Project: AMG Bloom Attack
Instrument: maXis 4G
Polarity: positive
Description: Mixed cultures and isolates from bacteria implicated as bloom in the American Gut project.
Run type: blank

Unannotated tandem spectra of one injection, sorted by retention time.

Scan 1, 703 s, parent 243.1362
strong (>30%): 181.0969 225.1605 243.1332
medium (5-30%): 84.0428 86.0935 120.0853 131.0608 141.1048 142.0732 142.0993 147.1110 149.9464 154.0744 156.0743 169.0965 181.1579 201.1051 207.1014 240.0266

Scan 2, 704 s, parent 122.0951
strong (>30%): 105.0698 122.0947
medium (5-30%): 88.0230
weak (<5%): 93.0486 95.0510 104.9910 105.1059

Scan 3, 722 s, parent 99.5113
strong (>30%): 97.0083
medium (5-30%): 88.0031 88.5022 97.5070 99.5088

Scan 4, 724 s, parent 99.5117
strong (>30%): 88.0023 97.0069
medium (5-30%): 88.9970 94.9429

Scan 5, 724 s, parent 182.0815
strong (>30%): 182.0832
medium (5-30%): 83.0863 102.9489 121.0533 135.0898 140.0733 141.9636 153.1383 153.9569 155.1143 155.9758 156.1230 161.0941 164.0764

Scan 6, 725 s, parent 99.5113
strong (>30%): 97.0088
medium (5-30%): 78.9981 84.0775 87.0018 88.0037 96.0088
weak (<5%): 83.9777 84.0170

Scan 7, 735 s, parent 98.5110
strong (>30%): 87.0039 96.0075
medium (5-30%): 86.0091 87.0712 88.0155 90.9486
weak (<5%): 89.9368

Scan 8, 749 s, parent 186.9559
strong (>30%): 81.0675 95.0139 109.0810 119.9729 123.9415 128.9487 132.9559 138.0671 142.0190 145.9284 152.0637 161.0697 165.1409 169.0566 170.0767 173.0798 181.9513
medium (5-30%): 84.9589 105.9325 113.9636 116.9541 117.9335 118.9417 146.0583 148.9812 151.1192 163.0264 173.1600

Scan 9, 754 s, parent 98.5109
strong (>30%): 87.0023 96.0069
medium (5-30%): 87.0745 92.9516

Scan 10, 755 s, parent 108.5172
strong (>30%): 87.0035
medium (5-30%): 77.9988 96.0081 98.0107

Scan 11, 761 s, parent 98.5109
strong (>30%): 87.0030 96.0074
medium (5-30%): 77.9964 86.9554
weak (<5%): 86.9714

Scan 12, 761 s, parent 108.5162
strong (>30%): 87.0029
medium (5-30%): 77.9983 81.0322 86.0047 87.0924 96.0078 105.0056 106.0280
weak (<5%): 78.9578 95.9133 95.9531
